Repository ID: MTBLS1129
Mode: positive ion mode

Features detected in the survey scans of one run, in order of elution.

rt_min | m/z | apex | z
0.31 | 125.036 | 7.4e3 | -
0.31 | 168.565 | 7.1e3 | -
0.31 | 216.950 | 6.4e3 | -
0.31 | 341.104 | 6.2e3 | -
0.31 | 178.119 | 5.2e3 | -
0.31 | 73.529 | 4.7e3 | -
0.31 | 83.013 | 3.8e3 | -
0.31 | 252.165 | 3.7e3 | -
0.31 | 109.075 | 2.8e4 | -
0.31 | 126.102 | 1.8e4 | -
0.31 | 255.942 | 1.3e4 | -
0.31 | 95.059 | 8.3e3 | -
0.32 | 299.041 | 1.6e4 | -
0.32 | 171.148 | 7.7e3 | -
0.32 | 309.165 | 7.1e3 | -
0.32 | 298.187 | 5.6e3 | -
0.32 | 169.093 | 1.6e4 | -
0.33 | 336.845 | 2.8e4 | -
0.33 | 189.160 | 2.2e4 | 1
0.33 | 391.115 | 2.0e4 | -
0.33 | 442.963 | 1.6e4 | -
0.33 | 304.894 | 1.4e4 | -
0.33 | 596.914 | 1.2e4 | -
0.33 | 200.039 | 9.5e3 | -
0.33 | 322.866 | 8.6e3 | -
0.33 | 178.058 | 7.5e3 | -
0.33 | 491.051 | 6.9e3 | -
0.33 | 461.103 | 6.5e3 | -
0.33 | 646.928 | 6.1e3 | -
0.33 | 527.096 | 5.8e3 | -
0.33 | 403.147 | 4.3e3 | -
0.33 | 405.994 | 3.8e3 | -
0.33 | 526.765 | 3.0e4 | -
0.33 | 306.988 | 2.9e4 | -
0.33 | 358.837 | 2.8e4 | -
0.33 | 387.009 | 2.5e4 | -
0.33 | 578.778 | 2.0e4 | -
0.33 | 562.804 | 1.9e4 | -
0.33 | 188.175 | 1.8e4 | -
0.33 | 124.922 | 1.6e4 | -
0.33 | 626.864 | 1.5e4 | -
0.33 | 233.987 | 1.4e4 | -
0.33 | 319.019 | 1.2e4 | -
0.33 | 612.893 | 1.1e4 | -
0.33 | 487.109 | 1.0e4 | -
0.33 | 392.948 | 9.4e3 | -
0.33 | 383.940 | 9.3e3 | -
0.33 | 462.864 | 9.3e3 | -
0.33 | 503.082 | 8.4e3 | -
0.33 | 419.122 | 8.1e3 | -
0.33 | 546.826 | 8.0e3 | -
0.33 | 260.899 | 7.9e3 | -
0.33 | 179.089 | 7.0e3 | -
0.33 | 308.986 | 7.0e3 | -
0.33 | 628.861 | 6.4e3 | -
0.33 | 544.903 | 5.6e3 | -
0.34 | 402.983 | 2.9e4 | -
0.34 | 196.048 | 1.7e4 | -
0.34 | 334.995 | 1.6e4 | -
0.34 | 197.101 | 9.3e3 | -
0.34 | 196.877 | 2.5e4 | -
0.34 | 203.931 | 1.6e4 | -
0.34 | 217.937 | 9.2e3 | -
0.34 | 180.904 | 5.7e3 | -
0.35 | 162.955 | 1.8e4 | -
0.35 | 366.904 | 1.5e4 | -
0.35 | 157.108 | 1.3e4 | -
0.35 | 369.027 | 2.2e4 | -
0.35 | 332.959 | 2.1e4 | -
0.35 | 495.934 | 2.1e4 | -
0.35 | 185.959 | 2.0e4 | -
0.35 | 385.004 | 1.5e4 | -
0.35 | 374.098 | 1.3e4 | -
0.35 | 169.985 | 1.0e4 | -
0.35 | 350.929 | 9.7e3 | -
0.35 | 353.054 | 7.2e3 | -
0.35 | 497.930 | 5.7e3 | -
0.35 | 630.950 | 5.3e3 | -
0.35 | 391.192 | 5.1e3 | -
0.35 | 329.089 | 4.6e3 | -
0.35 | 499.925 | 4.6e3 | -
0.35 | 305.001 | 4.4e3 | -
0.35 | 334.955 | 4.0e3 | -
0.35 | 398.030 | 4.0e3 | -
0.35 | 93.043 | 3.9e3 | -
0.36 | 137.071 | 3.1e4 | -
0.36 | 124.999 | 1.9e4 | -
0.36 | 414.003 | 1.9e4 | -
0.36 | 241.032 | 1.5e4 | -
0.36 | 539.029 | 1.4e4 | -
0.36 | 430.011 | 1.3e4 | -
0.36 | 320.976 | 1.2e4 | -
0.36 | 435.989 | 1.0e4 | -
0.36 | 483.950 | 1.0e4 | -
0.36 | 445.992 | 9.3e3 | -
0.36 | 220.081 | 5.6e3 | -
0.36 | 250.093 | 5.6e3 | -
0.36 | 333.182 | 5.3e3 | -
0.36 | 592.987 | 4.9e3 | -
0.36 | 86.095 | 4.9e3 | -
0.36 | 112.085 | 4.0e3 | -
0.36 | 347.034 | 3.9e3 | -
0.36 | 389.132 | 3.8e3 | -
0.36 | 126.021 | 1.7e4 | -
0.36 | 276.157 | 1.7e4 | -
0.36 | 102.054 | 1.6e4 | -
0.36 | 304.162 | 1.3e4 | -
0.36 | 270.064 | 1.2e4 | -
0.36 | 313.051 | 1.2e4 | -
0.36 | 326.028 | 6.8e3 | -
0.36 | 103.038 | 5.6e3 | -
0.36 | 288.985 | 5.0e3 | -
0.36 | 461.966 | 4.7e3 | -
0.36 | 377.978 | 4.2e3 | -
0.36 | 357.250 | 4.0e3 | -
0.36 | 402.964 | 3.9e3 | -
0.37 | 381.082 | 2.5e4 | 1
0.37 | 908.275 | 1.6e4 | 1
0.37 | 340.020 | 1.3e4 | -
0.37 | 336.951 | 1.3e4 | -
0.37 | 219.047 | 1.3e4 | -
0.37 | 255.065 | 1.0e4 | -
0.37 | 310.116 | 1.0e4 | -
0.37 | 892.301 | 9.2e3 | 1
0.37 | 344.086 | 9.2e3 | -
0.37 | 409.003 | 5.1e3 | -
0.37 | 174.111 | 4.4e3 | -
0.37 | 458.011 | 4.0e3 | -
0.37 | 264.118 | 2.8e4 | -
0.37 | 746.220 | 2.1e4 | -
0.37 | 365.106 | 1.4e4 | -
0.37 | 730.244 | 1.3e4 | 1
0.37 | 114.065 | 1.2e4 | -
0.37 | 300.059 | 9.8e3 | -
0.37 | 408.034 | 8.0e3 | -
0.37 | 316.994 | 7.2e3 | -
0.37 | 420.059 | 4.4e3 | -
0.37 | 320.232 | 4.0e3 | -
0.38 | 288.246 | 3.1e4 | -
0.38 | 203.407 | 2.8e4 | -
0.38 | 348.071 | 2.5e4 | 1
0.38 | 370.074 | 2.2e4 | -
0.38 | 274.093 | 1.7e4 | -
0.38 | 262.100 | 1.6e4 | -
0.38 | 332.097 | 1.4e4 | -
0.38 | 449.081 | 1.4e4 | -
0.38 | 205.082 | 1.2e4 | -
0.38 | 584.164 | 9.9e3 | 1
0.38 | 171.149 | 9.4e3 | -
0.38 | 543.139 | 8.5e3 | -
0.38 | 568.191 | 5.8e3 | -
0.38 | 280.098 | 5.2e3 | -
0.38 | 471.016 | 5.2e3 | -
0.38 | 527.165 | 4.1e3 | -
0.38 | 260.172 | 2.3e4 | -
0.38 | 102.089 | 1.6e4 | -
0.38 | 403.089 | 1.5e4 | -
0.38 | 228.978 | 1.3e4 | -
0.38 | 260.053 | 1.1e4 | -
0.38 | 329.195 | 1.1e4 | 1
0.38 | 138.054 | 1.1e4 | -
0.38 | 298.054 | 9.8e3 | -
0.38 | 70.064 | 5.4e3 | -
0.38 | 265.020 | 4.3e3 | -
0.39 | 374.217 | 2.7e4 | -
0.39 | 230.097 | 1.6e4 | -
0.39 | 415.052 | 1.3e4 | -
0.39 | 546.307 | 1.2e4 | -
0.39 | 343.212 | 1.0e4 | 1
0.39 | 416.223 | 9.1e3 | -
0.39 | 432.232 | 7.9e3 | -
0.39 | 867.243 | 6.7e3 | -
0.39 | 314.081 | 6.5e3 | -
0.39 | 409.015 | 5.5e3 | -
0.39 | 851.272 | 5.4e3 | -
0.39 | 370.253 | 5.0e3 | -
0.39 | 422.106 | 4.8e3 | -
0.39 | 555.223 | 4.2e3 | -
0.39 | 402.239 | 3.7e3 | -
0.40 | 194.047 | 2.8e4 | -
0.40 | 112.049 | 2.5e4 | -
0.40 | 277.103 | 2.2e4 | -
0.40 | 173.091 | 2.0e4 | -
0.40 | 188.127 | 1.8e4 | -
0.40 | 324.059 | 1.8e4 | -
0.40 | 228.081 | 1.5e4 | -
0.40 | 231.098 | 1.4e4 | -
0.40 | 346.040 | 1.4e4 | 1
0.40 | 187.109 | 1.3e4 | -
0.40 | 186.109 | 1.3e4 | -
0.40 | 431.239 | 1.3e4 | -
0.40 | 375.219 | 1.2e4 | -
0.40 | 345.215 | 1.2e4 | -
0.40 | 136.062 | 1.2e4 | -
0.40 | 363.189 | 1.1e4 | -
0.40 | 259.134 | 1.1e4 | 2
0.40 | 282.119 | 1.0e4 | -
0.40 | 360.225 | 9.4e3 | -
0.40 | 431.044 | 8.5e3 | -
0.40 | 388.232 | 8.2e3 | -
0.40 | 587.165 | 8.2e3 | -
0.40 | 125.070 | 7.4e3 | -
0.40 | 389.218 | 7.4e3 | -
0.40 | 178.086 | 7.1e3 | -
0.40 | 330.065 | 7.1e3 | -
0.40 | 362.185 | 6.8e3 | -
0.40 | 484.282 | 6.6e3 | -
0.40 | 331.208 | 6.5e3 | -
0.40 | 430.237 | 6.4e3 | -
0.40 | 488.260 | 6.3e3 | -
0.40 | 212.091 | 5.5e3 | -
0.40 | 325.055 | 5.2e3 | -
0.40 | 234.908 | 5.1e3 | -
0.40 | 306.132 | 5.0e3 | -
0.40 | 387.202 | 5.0e3 | -
0.40 | 428.289 | 4.9e3 | -
0.40 | 372.078 | 4.8e3 | -
0.40 | 343.067 | 4.8e3 | -
0.40 | 100.020 | 4.7e3 | -
0.40 | 571.190 | 4.7e3 | -
0.40 | 303.201 | 4.5e3 | -
0.40 | 386.239 | 4.3e3 | -
0.40 | 445.257 | 4.0e3 | -
0.40 | 541.303 | 4.0e3 | -
0.40 | 499.121 | 3.9e3 | -
0.40 | 362.013 | 1.5e4 | -
0.40 | 192.159 | 9.6e3 | -
0.40 | 172.131 | 7.5e3 | -
0.40 | 373.218 | 6.6e3 | -
0.40 | 275.933 | 5.9e3 | -
0.40 | 139.086 | 5.7e3 | -
0.40 | 353.094 | 4.6e3 | 2
0.40 | 150.076 | 4.5e3 | -
0.41 | 405.211 | 1.4e4 | -
0.41 | 145.048 | 1.2e4 | -
0.41 | 189.126 | 1.2e4 | -
0.41 | 204.380 | 9.9e3 | -
0.42 | 176.121 | 1.5e4 | -
0.42 | 175.255 | 7.7e3 | -
0.43 | 270.955 | 1.5e4 | -
0.43 | 279.096 | 7.0e3 | -
0.43 | 204.995 | 9.8e3 | -
0.43 | 161.979 | 8.6e3 | 1
0.43 | 297.992 | 5.0e3 | -
0.43 | 229.152 | 4.2e3 | -
0.44 | 147.112 | 6.3e3 | -
0.44 | 223.962 | 4.3e3 | -
0.44 | 136.930 | 2.5e4 | -
0.44 | 193.930 | 8.0e3 | -
0.44 | 292.199 | 6.3e3 | 1
0.44 | 179.988 | 4.2e3 | -
0.45 | 207.985 | 4.2e3 | -
0.46 | 195.968 | 1.7e4 | -
0.47 | 218.983 | 1.3e4 | -
0.47 | 431.045 | 7.3e3 | -
0.47 | 353.040 | 3.9e3 | -
0.47 | 270.952 | 1.6e4 | -
0.47 | 306.999 | 1.1e4 | -
0.48 | 172.976 | 9.3e3 | -
0.48 | 232.013 | 7.6e3 | -
0.49 | 218.151 | 4.2e3 | -
0.50 | 112.005 | 4.5e3 | -
0.51 | 142.975 | 5.0e3 | -
0.51 | 167.012 | 3.8e3 | -
0.51 | 128.949 | 1.4e4 | -
0.51 | 159.968 | 5.2e3 | -
0.51 | 245.115 | 4.6e3 | -
0.51 | 154.990 | 4.5e3 | -
0.52 | 123.039 | 4.0e3 | -
0.52 | 140.999 | 1.8e4 | -
0.52 | 77.039 | 1.7e4 | -
0.52 | 88.021 | 1.5e4 | -
0.52 | 280.098 | 1.4e4 | -
0.52 | 375.214 | 7.3e3 | -
0.53 | 202.038 | 1.7e4 | -
0.53 | 277.103 | 1.2e4 | -
0.53 | 152.056 | 6.3e3 | -
0.53 | 431.234 | 3.9e3 | -
0.54 | 196.987 | 3.0e4 | -
0.54 | 247.041 | 1.1e4 | -
0.54 | 390.985 | 8.2e3 | -
0.54 | 304.162 | 6.6e3 | -
0.54 | 181.010 | 5.4e3 | -
0.54 | 273.653 | 5.4e3 | -
0.54 | 434.117 | 4.7e3 | 2
0.54 | 371.111 | 2.3e4 | 1
0.54 | 189.125 | 1.9e4 | -
0.54 | 192.008 | 1.6e4 | -
0.54 | 186.112 | 1.3e4 | -
0.54 | 267.059 | 1.2e4 | -
0.54 | 331.044 | 9.2e3 | -
0.54 | 150.981 | 8.1e3 | -
0.54 | 211.104 | 7.6e3 | -
0.54 | 474.032 | 7.2e3 | -
0.54 | 283.037 | 5.8e3 | -
0.54 | 96.009 | 5.6e3 | -
0.54 | 376.934 | 5.0e3 | -
0.54 | 515.145 | 4.1e3 | 2
0.54 | 177.548 | 3.7e3 | -
0.55 | 324.058 | 2.6e4 | -
0.55 | 262.130 | 2.1e4 | -
0.55 | 346.040 | 1.1e4 | -
0.55 | 259.134 | 1.1e4 | -
0.55 | 362.011 | 9.4e3 | -
0.55 | 124.038 | 8.9e3 | -
0.55 | 192.159 | 7.9e3 | -
0.55 | 517.262 | 7.0e3 | -
0.55 | 459.976 | 4.0e3 | -
0.55 | 128.986 | 2.1e4 | -
0.55 | 309.049 | 1.8e4 | 1
0.55 | 173.012 | 8.4e3 | -
0.55 | 146.997 | 3.8e3 | -
0.55 | 210.983 | 3.8e3 | -
0.56 | 113.964 | 3.0e4 | 1
0.56 | 152.003 | 3.0e4 | -
0.56 | 110.976 | 2.8e4 | -
0.56 | 170.013 | 2.8e4 | 1
0.56 | 188.023 | 2.1e4 | -
0.56 | 136.025 | 1.8e4 | -
0.56 | 236.070 | 1.4e4 | -
0.56 | 154.035 | 6.7e3 | -
0.56 | 260.043 | 5.3e3 | -
0.56 | 232.116 | 4.1e3 | -
0.56 | 180.544 | 4.1e3 | -
0.56 | 139.018 | 4.0e3 | -
0.56 | 293.071 | 3.8e3 | -
0.56 | 145.049 | 8.5e3 | -
0.56 | 393.000 | 6.0e3 | -
0.56 | 204.380 | 5.5e3 | -
0.56 | 158.505 | 4.4e3 | -
0.56 | 377.026 | 4.0e3 | -
0.57 | 346.996 | 1.5e4 | -
0.57 | 302.971 | 7.1e3 | -
0.58 | 104.053 | 2.3e4 | -
0.58 | 234.012 | 1.1e4 | -
0.58 | 337.055 | 1.0e4 | -
0.58 | 135.028 | 8.9e3 | -
0.58 | 96.045 | 7.8e3 | -
0.58 | 87.027 | 7.3e3 | -
0.58 | 249.046 | 5.3e3 | -
0.58 | 286.151 | 3.8e3 | -
0.59 | 283.034 | 4.4e3 | -
0.59 | 439.007 | 4.0e3 | -
0.59 | 422.017 | 3.9e3 | -
0.59 | 313.050 | 6.7e3 | -
0.59 | 340.015 | 4.2e3 | -
0.59 | 460.080 | 4.0e3 | -
0.60 | 160.030 | 9.7e3 | -
0.60 | 401.060 | 8.5e3 | 1
0.60 | 317.538 | 5.7e3 | -
0.60 | 393.022 | 5.0e3 | 1
0.60 | 208.973 | 4.6e3 | -
0.60 | 256.990 | 4.1e3 | -
0.60 | 205.021 | 3.0e4 | 1
0.60 | 272.967 | 2.9e4 | -
0.60 | 295.059 | 1.7e4 | -
0.60 | 120.020 | 1.3e4 | 1
0.60 | 138.670 | 1.3e4 | -
0.60 | 300.007 | 1.0e4 | 1
0.60 | 341.057 | 9.6e3 | 1
0.60 | 292.000 | 8.7e3 | 2
0.60 | 288.028 | 8.6e3 | -
0.60 | 239.009 | 7.7e3 | -
0.60 | 216.020 | 6.2e3 | -
0.60 | 88.000 | 5.8e3 | -
0.60 | 177.025 | 4.5e3 | -
0.60 | 138.782 | 4.5e3 | -
0.60 | 360.014 | 4.1e3 | 2
0.60 | 329.040 | 3.7e3 | -
0.61 | 237.989 | 2.2e4 | -
0.61 | 156.020 | 1.7e4 | 2
0.61 | 236.970 | 1.2e4 | -
0.61 | 117.519 | 1.0e4 | -
0.61 | 108.513 | 1.0e4 | -
0.61 | 94.040 | 7.8e3 | -
0.61 | 239.006 | 7.4e3 | -
0.61 | 327.001 | 6.0e3 | -
0.61 | 139.987 | 4.7e3 | -
0.61 | 97.006 | 4.3e3 | -
0.61 | 165.025 | 3.8e3 | -
0.63 | 104.107 | 1.4e4 | -
0.63 | 166.073 | 4.7e3 | -
0.63 | 258.946 | 5.8e3 | -
0.64 | 229.155 | 9.1e3 | -
0.65 | 110.008 | 2.1e4 | -
0.66 | 298.045 | 5.1e3 | -
0.67 | 150.077 | 1.6e4 | -
0.67 | 405.207 | 1.5e4 | 1
0.68 | 288.962 | 9.2e3 | -
0.68 | 281.020 | 4.5e3 | -
0.68 | 116.511 | 4.3e3 | -
0.68 | 121.991 | 4.0e3 | -
0.68 | 370.052 | 3.7e3 | 1
0.68 | 320.030 | 1.7e4 | -
0.68 | 343.021 | 1.1e4 | -
0.68 | 172.015 | 9.2e3 | 2
0.68 | 258.035 | 7.6e3 | -
0.68 | 167.997 | 7.6e3 | -
0.68 | 366.035 | 7.5e3 | 1
0.68 | 223.032 | 6.8e3 | -
